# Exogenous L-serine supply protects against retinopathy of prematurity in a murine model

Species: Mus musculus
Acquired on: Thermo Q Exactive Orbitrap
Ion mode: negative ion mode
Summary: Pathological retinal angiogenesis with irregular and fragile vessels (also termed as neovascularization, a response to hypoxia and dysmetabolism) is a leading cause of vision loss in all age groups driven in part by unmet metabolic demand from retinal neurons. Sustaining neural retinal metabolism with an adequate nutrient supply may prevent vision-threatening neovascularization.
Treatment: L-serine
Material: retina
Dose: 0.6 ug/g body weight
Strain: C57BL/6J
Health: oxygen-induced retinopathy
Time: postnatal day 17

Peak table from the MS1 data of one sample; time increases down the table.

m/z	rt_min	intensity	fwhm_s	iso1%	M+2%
294.887	16.45	1.4e4	44	-	-
194.938	16.48	6.4e4	52	-	-
334.937	16.48	1.4e4	46	-	-
118.040	16.48	1.4e4	27	-	-
94.996	16.50	3.4e4	18	-	-
174.961	16.50	2.2e4	50	-	-
156.954	16.50	1.3e4	50	-	-
292.890	16.52	9.7e4	47	-	-
156.943	16.52	3.7e4	17	-	-
311.900	16.52	1.5e4	47	-	-
136.935	16.52	1.3e4	47	-	-
192.918	16.52	1.2e4	50	-	-
94.963	16.54	3.1e4	27	-	-
158.924	16.54	2.6e4	4	-	-
172.916	16.54	2.0e4	21	-	-
302.051	16.59	5.5e4	26	-	-
147.028	16.61	3.6e4	74	-	-
175.932	16.61	1.7e4	6	-	-
240.050	16.61	1.6e4	14	-	-
95.975	16.61	1.2e4	27	-	-
238.825	16.64	5.4e4	7	-	-
176.935	16.64	1.3e4	25	-	-
196.893	16.66	4.0e4	19	-	-
276.846	16.68	8.1e4	21	-	-
268.855	16.68	6.0e4	18	-	-
109.039	16.68	5.3e4	26	-	-
145.051	16.68	3.1e4	23	-	-
522.753	16.68	2.7e4	14	-	-
148.050	16.68	2.5e4	22	-	-
271.863	16.68	2.3e4	19	-	-
265.147	16.68	1.7e4	47	-	-
147.066	16.68	1.7e4	5	-	-
105.044	16.68	1.7e4	22	-	-
107.043	16.68	1.6e4	23	-	-
150.066	16.68	1.6e4	15	-	-
149.045	16.68	1.5e4	12	-	-
108.019	16.68	1.4e4	5	-	-
82.040	16.68	1.4e4	29	-	-
262.877	16.68	1.3e4	14	-	-
207.011	16.68	1.2e4	44	-	-
160.050	16.68	1.2e4	8	-	-
68.013	16.68	1.1e4	8	-	-
282.854	16.71	7.4e4	26	-	-
135.944	16.71	7.3e4	21	-	-
500.772	16.71	6.5e4	12	-	-
276.838	16.71	5.2e4	21	-	-
274.871	16.71	4.0e4	15	-	-
80.964	16.71	3.7e4	84	-	-
279.846	16.71	3.6e4	16	20	-
165.039	16.71	3.6e4	32	-	-
472.822	16.71	2.9e4	14	-	-
294.992	16.71	2.7e4	18	-	-
358.850	16.71	2.5e4	21	-	-
194.938	16.71	2.0e4	5	-	-
396.834	16.71	1.8e4	11	-	-
338.816	16.71	1.6e4	8	-	-
173.008	16.71	1.6e4	33	-	-
538.717	16.71	1.5e4	8	-	-
316.033	16.71	1.5e4	22	-	-
299.857	16.71	1.3e4	8	-	-
342.864	16.71	1.3e4	8	-	-
127.896	16.71	1.2e4	122	-	-
380.831	16.71	1.2e4	22	-	-
174.936	16.73	8.7e4	14	-	-
257.864	16.73	7.9e4	14	-	-
420.841	16.73	2.8e4	12	-	-
139.006	16.73	2.2e4	54	-	-
146.920	16.73	2.2e4	15	-	-
426.941	16.73	1.7e4	8	-	-
374.814	16.73	1.7e4	13	-	-
294.848	16.73	1.6e4	15	-	-
137.939	16.75	2.5e4	21	-	-
98.955	16.75	2.0e4	16	-	-
252.913	16.80	3.2e4	18	-	-
209.029	16.80	2.4e4	23	-	-
175.945	16.80	2.2e4	23	-	-
314.017	16.80	2.2e4	26	-	-
298.023	16.80	2.2e4	33	-	-
314.879	16.80	1.9e4	19	-	-
236.901	16.80	1.8e4	19	-	-
274.952	16.80	1.7e4	12	-	-
287.833	16.80	1.6e4	18	-	-
273.890	16.82	4.3e4	43	-	-
298.828	16.82	3.3e4	23	-	-
336.897	16.82	3.1e4	34	21	-
194.938	16.82	2.9e4	7	-	-
254.912	16.82	2.9e4	21	-	-
341.194	16.82	1.5e4	32	-	-
348.911	16.82	1.4e4	15	-	-
456.820	16.82	1.4e4	31	-	-
312.890	16.84	7.7e4	14	-	-
330.900	16.84	4.7e4	15	13	9
485.133	16.84	3.7e4	47	22	12
513.164	16.84	2.8e4	47	28	-
235.912	16.84	2.1e4	15	-	-
253.922	16.84	2.0e4	14	-	-
236.909	16.84	1.7e4	15	-	-
338.886	16.84	1.7e4	18	-	-
176.942	16.84	1.5e4	14	-	-
270.924	16.84	1.3e4	21	-	-
